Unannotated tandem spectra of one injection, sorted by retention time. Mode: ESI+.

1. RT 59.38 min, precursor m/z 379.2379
136.9991 13
155.1930 11
215.0770 11
220.1191 15
232.2770 65
242.8861 8
247.2380 11
249.8621 38
308.2140 14
310.8351 9
319.0791 8
337.2431 9
351.0861 13
379.2331 100

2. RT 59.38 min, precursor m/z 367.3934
57.0090 18
58.9551 39
68.9440 5
83.0961 8
85.0310 11
111.0901 5
137.1190 9
157.0710 5
225.8950 42
243.2800 13
243.9520 100
257.0790 5
264.2961 5
339.8620 5

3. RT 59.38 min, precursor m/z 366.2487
56.9530 100
58.9490 59
99.0250 26
101.1411 74
115.0561 38
117.0780 16
138.0751 14
147.9630 16
150.0810 18
156.8690 13
225.1450 31
269.1391 21
304.2430 18
308.2881 12

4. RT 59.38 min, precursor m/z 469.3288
129.9200 69
160.0670 68
174.9751 67
182.8710 68
226.0580 67
307.2831 64
333.0000 64
340.2670 64
347.1970 64
398.0690 90
399.2050 74
428.1370 89
435.3900 100
452.2740 62

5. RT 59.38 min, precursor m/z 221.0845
56.9390 4
68.9891 3
73.0500 19
75.0360 8
88.9970 3
91.0841 15
95.0970 3
121.1560 3
123.1340 3
135.0690 3
148.9601 100
177.0530 6
204.9720 3
208.9260 5

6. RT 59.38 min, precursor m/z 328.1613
57.0310 7
91.0690 7
98.9861 16
154.0230 3
163.2071 4
174.8660 4
221.0760 71
224.9940 20
229.2610 4
233.0410 5
233.9740 5
239.0270 100
252.0751 5
310.3180 3

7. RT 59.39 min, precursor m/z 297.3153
54.8950 28
56.9071 20
68.9860 15
71.0080 11
73.0490 27
81.0430 15
90.9830 21
97.0701 15
111.0591 11
224.9860 37
227.0410 100
229.0640 16
282.8140 14
283.2140 11

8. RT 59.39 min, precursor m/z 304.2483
56.9530 4
68.9761 40
81.0481 4
83.0420 4
88.0050 3
99.0340 9
111.1100 100
112.9820 14
133.0050 3
142.0450 6
143.1720 4
198.9831 4
215.2091 6
287.0431 3

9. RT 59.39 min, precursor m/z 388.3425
56.9990 20
71.0360 25
73.0680 8
101.0620 23
111.0030 55
129.0491 100
146.9931 45
221.9770 6
225.9341 5
226.7680 5
227.1050 8
227.8311 7
284.8060 5
355.0670 8

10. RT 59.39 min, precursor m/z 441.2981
99.1320 100
181.1171 3
352.1530 40

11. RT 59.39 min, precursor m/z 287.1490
68.9740 39
72.9340 13
83.0080 16
99.0110 100
109.0831 15
111.0751 72
124.9570 19
149.0781 13
160.8801 13
161.9030 43
163.8410 13
218.0471 19
269.1771 41
271.0230 13

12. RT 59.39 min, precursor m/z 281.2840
57.0230 59
72.9680 71
91.0001 49
95.0640 25
109.0770 27
121.0771 29
149.0340 40
150.0150 26
151.0341 35
224.9800 30
263.1581 37
264.8000 34
265.1381 25
266.9420 100

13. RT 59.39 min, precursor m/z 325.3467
71.0590 58
85.0691 61
95.0800 34
97.0380 69
101.0831 80
109.0761 63
111.0340 73
149.1200 52
176.9880 37
182.0260 30
223.0040 100
261.1451 31
271.2141 48
307.1740 42

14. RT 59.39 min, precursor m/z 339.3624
57.0030 100
58.9110 20
83.0450 49
100.9850 25
121.0090 24
125.0730 13
137.1020 13
168.8030 16
186.9331 14
254.0720 13
279.1481 14
283.1050 26
290.9190 13
321.2190 27

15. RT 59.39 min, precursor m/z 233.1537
56.9370 60
58.9570 92
68.9190 41
95.0430 40
97.0870 39
105.0421 48
137.0621 38
145.0251 54
158.9711 64
162.9681 100
176.9740 59
187.0421 72
215.1330 78
218.8300 55

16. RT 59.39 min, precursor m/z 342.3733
54.9340 19
56.9260 26
58.9720 6
73.0420 29
73.9720 7
83.0600 12
91.0610 28
99.0891 100
100.1290 71
127.1310 8
190.9390 7
217.0221 8
289.0901 8
326.1110 8

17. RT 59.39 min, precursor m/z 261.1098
55.0081 61
56.9680 85
85.0031 35
95.0990 28
113.0270 37
135.0510 34
148.9631 46
160.0251 100
203.2031 36
215.1760 37
216.0050 36
219.0460 85
226.0370 28
244.2041 27

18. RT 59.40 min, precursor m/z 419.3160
69.0251 5
71.0190 16
84.9931 17
132.9240 7
148.8810 12
150.1070 7
171.1260 100
172.0491 69
237.8211 6
283.0660 5
326.9200 7
336.0941 5
359.2270 6
402.9200 12

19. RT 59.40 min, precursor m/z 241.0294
57.0570 17
68.9750 16
81.0730 21
86.0400 52
126.0751 46
157.9440 100
159.9201 27
175.9220 21
179.0660 13
186.0500 16
200.0350 15
215.7950 26
216.1410 24
224.1671 25

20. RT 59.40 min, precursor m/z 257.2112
55.0041 71
69.0210 43
70.9780 48
81.0480 28
90.9630 39
95.0291 42
96.9670 30
108.0721 100
121.1251 37
122.0070 51
135.9800 65
142.1380 69
156.8800 32
211.0050 39

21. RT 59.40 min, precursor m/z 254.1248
56.9540 44
86.9961 59
95.0480 100
98.9950 64
110.1441 30
121.1370 62
121.9850 30
140.9710 30
194.0270 36
195.1730 31
198.0590 96
208.0551 61
235.9601 55
237.1270 27

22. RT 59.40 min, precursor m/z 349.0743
55.0610 5
56.9430 29
71.0810 5
98.9920 9
100.0840 5
118.8960 6
141.0431 6
147.0200 100
148.8781 12
219.2570 5
228.9050 40
270.9750 8
288.8700 5
331.0661 7

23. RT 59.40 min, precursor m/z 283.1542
54.9781 11
88.0350 39
142.0780 100

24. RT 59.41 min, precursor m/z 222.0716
72.9971 92
74.0400 48
87.0210 7
90.9790 89
91.9270 56
95.0880 8
96.0280 6
100.9710 5
148.0201 6
165.9440 13
202.0980 4
204.1050 100
207.2371 7
208.1440 6

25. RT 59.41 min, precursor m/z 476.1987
148.9930 31
166.9810 36
221.2800 42
224.9350 31
226.2100 28
228.0020 50
238.9111 35
241.1240 33
296.0171 44
297.1350 29
297.9940 39
300.0141 29
301.9620 29
371.9320 100

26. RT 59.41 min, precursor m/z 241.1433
55.0780 72
56.9340 94
69.0510 92
70.9930 46
83.0650 48
85.0590 55
95.0470 40
104.9870 52
109.1051 50
111.0820 42
135.0390 34
137.1011 45
213.0910 45
222.9740 100

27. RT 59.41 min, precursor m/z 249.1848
57.9370 27
58.9580 31
79.0051 45
80.9670 41
88.0490 28
101.0880 81
108.9721 33
119.0821 40
129.9940 28
161.9890 34
194.0360 70
204.0580 50
205.8550 53
232.1431 100

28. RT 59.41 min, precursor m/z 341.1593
54.9480 26
57.0280 15
70.8940 14
72.9480 100
74.0570 40
75.0460 10
85.0771 18
91.0890 97
92.0241 53
99.0490 64
99.9580 25
284.9720 9
323.9881 10
325.9360 45

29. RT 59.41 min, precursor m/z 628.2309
73.0441 41
121.0390 36
151.0741 42
221.0641 36
223.0281 96
224.0710 34
225.0350 93
227.0170 67
228.0130 34
241.0260 100
296.0471 32
297.9590 59
299.0230 95
301.1561 54

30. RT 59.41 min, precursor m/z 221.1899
57.0260 3
72.9560 97
75.0130 4
91.0920 100
92.9320 2
95.0400 11
105.0130 6
133.1080 2
137.0660 5
142.9900 3
151.0820 3
161.1140 6
179.1400 3
206.9410 3

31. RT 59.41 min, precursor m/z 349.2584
56.9330 28
91.0990 6
98.9810 12
115.0820 5
120.9210 6
139.0980 7
147.1311 100
148.8110 24
163.1080 5
191.1481 6
228.9340 26
234.7691 5
260.8750 6
330.8400 6

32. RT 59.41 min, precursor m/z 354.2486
58.9410 69
68.9450 17
87.0371 100
88.0691 15
99.9970 12
103.0181 32
118.9721 10
182.8460 11
243.9751 11
254.1260 11
259.0741 10
272.7910 10
275.2600 10
337.2391 17

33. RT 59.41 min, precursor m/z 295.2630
56.9950 2
72.9670 27
90.9931 23
224.9980 100
227.0361 17

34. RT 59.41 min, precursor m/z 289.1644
54.9070 20
56.9310 17
71.0750 23
81.0550 19
95.0370 25
99.0210 100
106.9840 20
109.0900 31
135.1350 17
163.1700 19
215.1751 40
229.0671 24
245.1291 17
271.1441 78

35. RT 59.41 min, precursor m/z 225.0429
54.9580 100
56.9970 2
72.9461 18
83.0121 52
84.9451 2
95.0890 3
97.0460 2
108.9720 2
121.1150 4
135.0200 2
209.1080 6

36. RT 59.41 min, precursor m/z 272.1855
56.9820 100
57.9551 32
69.0090 38
71.0271 40
82.0111 27
83.0680 34
108.9330 45
111.0531 40
125.0400 36
142.9290 20
210.9380 21
253.9470 23
254.2630 23
255.2921 26

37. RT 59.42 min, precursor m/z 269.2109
54.9670 23
56.9211 6
68.9810 5
71.0040 4
81.0090 5
83.0550 7
84.9921 3
97.0630 3
99.0731 100
135.0990 2

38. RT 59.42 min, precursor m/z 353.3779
56.9320 100
71.0220 31
80.9780 44
82.9730 44
98.9870 88
100.0710 43
111.1021 30
152.9210 25
190.9211 21
222.9730 15
257.0700 15
282.9070 17
317.1100 16
335.0560 32

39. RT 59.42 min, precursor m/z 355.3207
56.9431 4
73.0711 65
91.0701 60
268.9940 14
285.0010 100
302.8230 2
337.0901 2

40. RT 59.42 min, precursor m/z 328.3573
56.9730 11
70.9591 8
72.9660 9
85.0170 7
91.0520 13
99.0990 15
167.0920 5
221.0030 100
225.1011 42
227.0410 8
233.8800 9
239.0780 82
252.0810 6
309.8970 4

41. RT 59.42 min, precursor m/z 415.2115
73.0420 44
74.9510 10
90.9900 79
119.0910 78
133.1411 7
278.9870 6
285.0461 5
321.0130 6
323.0650 7
327.0701 6
344.3980 4
344.6990 47
345.0570 100
397.1971 9

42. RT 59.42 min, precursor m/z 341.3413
54.9700 10
56.9520 9
71.0210 4
73.0061 100
80.9600 7
85.0570 11
91.0151 97
99.0190 85
109.1040 5
111.0540 7
155.1361 4
187.0290 4
325.0080 25
325.3771 12

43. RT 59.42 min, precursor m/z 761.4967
107.9020 26
148.9871 24
167.1471 26
168.1330 21
299.0970 100
300.0350 63
300.9761 44
335.0991 21
345.8140 23
356.0170 24
358.9520 37
418.0830 25
430.0731 20
449.2640 35

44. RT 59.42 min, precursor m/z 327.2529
56.9700 4
58.9640 5
94.9801 5
98.9911 100
137.0410 3
152.0190 4
152.9830 18
171.0180 6
174.9680 14
215.0840 4
227.9660 3
229.0670 10
233.0011 29
250.8760 14

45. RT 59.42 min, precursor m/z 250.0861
58.9470 100
93.0330 3
95.0690 10
98.9870 21
105.0571 3
117.0201 3
120.1310 7
135.0880 3
149.0361 25
152.9901 8
175.1160 4
204.9870 4
215.1231 3
233.1440 8

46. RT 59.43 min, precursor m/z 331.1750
54.9270 5
57.0201 7
70.9180 6
73.0251 6
98.9960 100
108.0800 10
149.0600 15
161.1031 6
176.8940 12
215.1320 5
229.0110 30
231.0960 6
242.0271 8
270.9740 36

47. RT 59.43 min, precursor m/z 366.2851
56.9210 68
58.9230 27
88.1090 27
90.0800 12
101.0601 100
115.0250 20
142.9160 14
157.1320 13
206.9060 12
229.0970 16
232.8010 12
281.9960 12
288.2551 19
320.1170 14

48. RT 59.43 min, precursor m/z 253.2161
56.9861 67
68.9921 19
81.0260 25
85.0400 26
95.0230 36
97.0130 20
98.9781 95
109.0900 28
134.9981 19
140.9771 57
178.9870 44
197.1050 100
217.0101 19
229.0090 54

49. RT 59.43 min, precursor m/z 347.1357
56.9570 34
70.9760 43
107.9801 56
119.1251 28
215.1321 46
219.2071 39
220.9971 30
224.1111 100
228.9310 31
230.9681 30
240.8821 29
287.0200 47
308.7910 29
329.1771 58

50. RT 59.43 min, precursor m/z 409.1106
70.9521 3
116.0361 2
193.0000 3
211.0070 7
219.1110 3
228.9610 100
269.0150 4
270.1920 3
271.0331 92
338.3730 3
338.8440 2
349.0410 10
361.3690 3
362.9110 5

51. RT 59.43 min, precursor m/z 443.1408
56.9940 9
71.0201 11
121.0950 5
139.1250 13
149.0160 2
185.0800 25
203.0840 100
221.0461 3
222.1420 2
239.0430 3
240.0980 3
315.2430 3

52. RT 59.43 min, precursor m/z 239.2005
44.9370 23
57.0220 9
58.9830 15
68.9481 9
73.0000 36
81.0610 7
88.9990 29
91.0720 54
121.0370 8
123.0401 18
137.0851 11
162.9100 14
165.0610 8
221.0260 100

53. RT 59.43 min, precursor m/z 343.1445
56.8940 13
72.9570 52
90.9770 62
93.0561 19
101.0031 23
105.0681 48
135.1721 11
161.0990 10
163.0450 100
202.0040 25
220.0690 21
283.1460 11
325.1050 21
327.2530 11

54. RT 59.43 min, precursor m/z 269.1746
54.9480 28
57.0111 14
69.0180 10
70.9791 5
81.0250 7
83.0380 6
84.9480 3
97.0070 5
99.0270 100
107.0540 3
109.0520 3
111.0691 3
121.0801 2
123.0480 4

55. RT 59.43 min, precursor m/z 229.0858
55.0081 22
56.9180 11
69.0910 42
73.0630 11
83.0000 16
88.0070 12
95.1271 11
100.0960 100
108.0611 74
114.1520 27
115.1050 18
123.0320 14
150.9951 17
183.0651 9

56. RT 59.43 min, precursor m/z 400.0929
54.9110 64
56.9750 63
57.8930 70
71.0930 59
83.0191 88
101.1260 66
102.0840 41
111.0201 71
128.9330 100
199.1220 77
200.0950 80
215.1190 64
256.2471 39
290.9990 43

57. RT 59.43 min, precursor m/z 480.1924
223.0670 100
226.0250 26
227.0570 49
238.8540 18
240.9941 25
296.9590 34
297.3430 20
299.0721 60
300.9741 52
303.1490 21
356.9491 23
366.2291 17
372.0871 31
373.1890 36

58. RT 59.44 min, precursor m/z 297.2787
54.9300 22
56.9781 26
69.0180 17
71.0660 10
73.0060 22
81.1120 11
91.0180 24
93.1290 11
97.0150 14
225.0070 31
226.0450 24
227.0230 100
281.0950 15
282.8711 14

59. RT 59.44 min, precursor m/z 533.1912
149.0491 48
166.9420 29
221.0010 81
222.0470 20
225.0420 62
226.0420 54
226.9751 23
239.0320 100
239.8620 35
240.1730 38
281.9240 24
295.2460 19
299.0440 24
300.1750 48

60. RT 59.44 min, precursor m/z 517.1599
73.0511 14
86.0850 6
90.8940 9
166.9680 9
221.2150 63
225.0981 73
238.1280 12
239.0101 100
294.8000 6
295.1671 13
354.9850 8
358.9650 7
380.8881 8
434.9210 8

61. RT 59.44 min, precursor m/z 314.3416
55.0010 43
56.9790 5
71.0310 2
81.0891 20
91.0581 100
92.0141 57
99.0170 4
111.1290 2
148.9850 41
150.0790 32
153.1080 2
225.0981 50
226.0390 5

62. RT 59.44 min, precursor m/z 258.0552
56.9530 84
71.1040 38
83.0680 45
95.0180 38
109.8490 30
111.0340 34
137.0850 37
153.1251 33
181.0471 48
186.8971 30
202.0031 29
223.0950 40
230.0430 100
240.0731 57

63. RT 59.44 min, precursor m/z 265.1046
56.9910 100
58.9280 66
68.9850 69
81.0361 36
107.0371 37
121.0441 70
134.9380 60
149.1060 65
162.9520 64
204.9800 62
208.9800 35
223.0450 62
229.1591 64
247.2060 73

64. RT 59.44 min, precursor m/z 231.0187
57.0040 47
68.9421 50
81.0170 51
108.9921 74
121.0360 66
135.0740 94
147.0730 51
157.0991 92
159.0590 51
161.1390 74
175.0410 100
195.0561 60
202.9761 87
213.0320 88

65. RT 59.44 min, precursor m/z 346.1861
87.0220 47
98.9570 100
102.1050 52
107.0891 27
108.0161 55
175.2231 39
183.1590 28
185.0261 45
205.0360 34
215.0520 27
222.1870 38
223.0190 28
286.2881 29
299.8880 40

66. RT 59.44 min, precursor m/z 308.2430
56.9490 65
58.9790 42
88.9830 17
101.0590 100
115.0711 30
117.0560 11
120.9701 15
122.0610 12
129.0370 23
173.1140 12
213.2161 11
213.8480 16
252.0021 17
290.1950 16

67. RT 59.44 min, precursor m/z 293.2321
56.9520 11
58.8981 14
81.0740 6
96.9511 6
100.9790 100
109.1451 6
123.0751 14
144.9330 6
147.1920 6
149.1280 15
163.0090 8
237.1041 8
247.1320 12
275.1730 11

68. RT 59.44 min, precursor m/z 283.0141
55.9250 5
57.0021 3
88.0891 43
89.0860 21
142.0491 90
143.0211 100

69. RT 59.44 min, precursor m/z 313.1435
54.9431 70
56.9640 40
70.9430 26
80.9620 44
91.0321 77
92.0750 48
121.0370 57
139.0710 100
149.0160 87
149.9890 35
185.0030 37
203.1120 99
225.0760 31
226.1151 76

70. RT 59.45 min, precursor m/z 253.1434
56.9660 65
69.0210 42
81.0320 36
85.0610 23
95.1000 28
97.0741 28
98.9660 100
123.0950 35
134.9140 25
140.9850 64
179.0641 41
196.9530 62
225.2090 31
228.9791 25

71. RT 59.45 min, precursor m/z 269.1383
54.9460 23
55.9000 9
57.0290 30
57.9711 5
70.9681 9
82.0270 6
88.0140 5
99.0960 100
100.0020 34
132.9970 5
156.2000 6
158.1311 25
228.1730 6
252.1190 5

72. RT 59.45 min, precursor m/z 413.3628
71.0500 58
85.0810 49
111.0991 100
123.0870 38
129.1091 39
135.1081 26
139.8800 20
188.9130 31
209.1700 30
301.0550 75
333.0220 24
361.2100 19
385.1991 36
394.9730 37

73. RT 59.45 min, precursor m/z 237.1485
57.0230 100
58.9490 78
93.0460 56
95.0060 74
105.1111 45
121.1170 77
135.0721 66
159.0550 50
161.0500 52
163.1850 45
181.0710 48
201.2120 54
208.9781 50
219.0951 47

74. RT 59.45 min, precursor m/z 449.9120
90.9290 25
98.9830 100
208.9240 96
210.9360 65
228.9200 19
318.7210 17
320.8930 43
322.9550 31
354.0330 17
355.0221 47
363.8101 21
404.0860 20
415.0050 25
432.7751 17

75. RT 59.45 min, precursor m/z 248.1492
54.9270 27
56.9210 86
95.0471 25
118.0721 86
119.0920 18
121.0440 17
134.9830 21
136.9980 24
160.0250 27
161.1510 100
177.1501 18
193.0840 89
213.0621 21
231.1041 32

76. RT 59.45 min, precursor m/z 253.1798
54.9761 19
81.0341 20
93.1041 37
95.0820 100
96.9570 22
98.9791 22
134.9511 22
145.0471 21
161.1330 41
194.1771 29
198.1020 24
209.2531 21
225.9531 26
236.1240 30

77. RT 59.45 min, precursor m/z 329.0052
70.8990 7
91.0040 100
99.0150 65
119.0231 8
137.1121 7
149.0650 77
222.9911 14
226.9800 11
240.0100 7
241.2321 26
241.8740 7
244.9871 9
259.2610 10
312.0031 9

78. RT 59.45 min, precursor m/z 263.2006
71.0551 78
95.0830 66
97.0111 60
106.9951 75
109.0930 81
123.0480 58
148.9921 60
161.9860 85
163.0870 100
165.1531 62
216.9300 75
218.9851 63
235.0150 73
245.1540 61

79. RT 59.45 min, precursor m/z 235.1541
44.9570 2
59.0430 2
95.0330 5
101.0620 5
105.0320 3
107.0580 3
121.0721 3
122.9771 9
147.1090 3
161.0130 4
162.9901 4
179.0430 100
189.1541 3
217.2610 7

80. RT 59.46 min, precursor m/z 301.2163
95.1180 16
112.9881 20
125.9971 26
133.0810 17
158.9721 19
199.1560 16
211.0501 26
216.0840 23
242.0000 100
254.9350 26
259.7990 16
272.9600 16
283.2170 29
285.0550 18

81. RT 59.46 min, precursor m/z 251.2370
56.9621 13
59.0080 100
94.9540 15
99.0340 22
105.0900 3
109.0930 3
117.0911 4
119.1140 3
120.0670 10
133.1171 3
149.0420 28
152.9141 10
175.0640 4
232.9780 10

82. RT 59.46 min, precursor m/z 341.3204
54.9751 12
57.0290 6
70.9340 6
72.9921 68
81.0590 5
84.9651 6
91.0141 61
98.9980 100
113.0641 3
123.0420 5
145.0311 2
210.9401 3
213.0631 3
325.0591 20

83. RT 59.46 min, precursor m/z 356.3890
56.9770 26
69.0370 24
71.0860 22
73.0230 53
73.9021 24
90.9890 82
92.0820 37
123.1260 13
160.9601 15
162.1050 11
249.2171 25
284.8670 14
285.1890 13
285.9710 100

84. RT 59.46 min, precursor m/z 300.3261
55.9671 26
56.9640 100
84.9740 50
89.0610 40
97.0670 48
121.1490 27
123.1201 26
135.0331 26
136.9771 32
210.8630 28
254.0391 29
265.1071 32
282.1970 86
284.2751 39

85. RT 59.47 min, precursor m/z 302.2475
54.9520 6
99.0741 100
102.0810 5
141.1291 5
213.0550 16
284.2210 2

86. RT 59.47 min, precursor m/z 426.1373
58.9810 4
71.0250 5
98.9560 4
101.0681 13
111.0420 3
182.1160 5
210.9240 4
220.1600 4
228.9301 100
230.8991 7
271.0000 68
336.1480 4
349.0901 32
357.8310 4

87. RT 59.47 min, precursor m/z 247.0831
54.9321 18
68.9440 15
100.1100 17
115.0611 30
116.0970 21
121.0530 21
135.0550 15
148.9760 22
158.9440 18
163.0660 33
188.9181 13
201.1841 14
223.9841 100
229.0570 17

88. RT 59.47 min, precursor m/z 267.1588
56.9580 52
71.0700 24
84.9660 54
98.9110 68
107.0510 30
111.1080 26
120.9530 21
122.9691 31
131.0750 25
150.9480 20
209.0510 24
212.8730 23
243.8540 31
249.0090 100

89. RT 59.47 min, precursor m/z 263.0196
83.0590 73
104.8520 73
109.1090 83
113.1131 64
119.0950 54
121.0410 54
144.9521 71
147.1390 61
158.9031 56
161.9860 87
163.1151 63
206.9970 100
217.0840 80
245.0981 76

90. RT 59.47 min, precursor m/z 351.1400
56.9230 9
59.0381 24
93.1060 8
101.0090 81
121.0490 8
128.8730 7
136.9790 12
148.9380 8
151.0260 9
193.1011 14
200.1261 14
228.0880 100
231.0191 16
333.0530 17

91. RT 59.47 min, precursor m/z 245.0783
54.9251 44
55.9470 23
69.0051 15
84.0090 19
86.0250 15
98.9130 28
144.9331 74
160.9610 78
162.9010 100
189.0721 16
204.1200 47
216.9790 57
218.9371 32
222.0570 74

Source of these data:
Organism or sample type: Homo sapiens
Acquired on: Orbitrap Eclipse
Study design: Lipidomics of NIST SRM 1950 reference plasma was used to test a capillary LC/nanoelectrospray method on an Orbitrap Tribrid instrument. MS/MS acquisition in the Orbitrap analyzer was compared with acquisition in the quadrupole linear ion trap (QLT), each in triplicate.
Method: MS/MS in quadrupole linear ion trap
Material: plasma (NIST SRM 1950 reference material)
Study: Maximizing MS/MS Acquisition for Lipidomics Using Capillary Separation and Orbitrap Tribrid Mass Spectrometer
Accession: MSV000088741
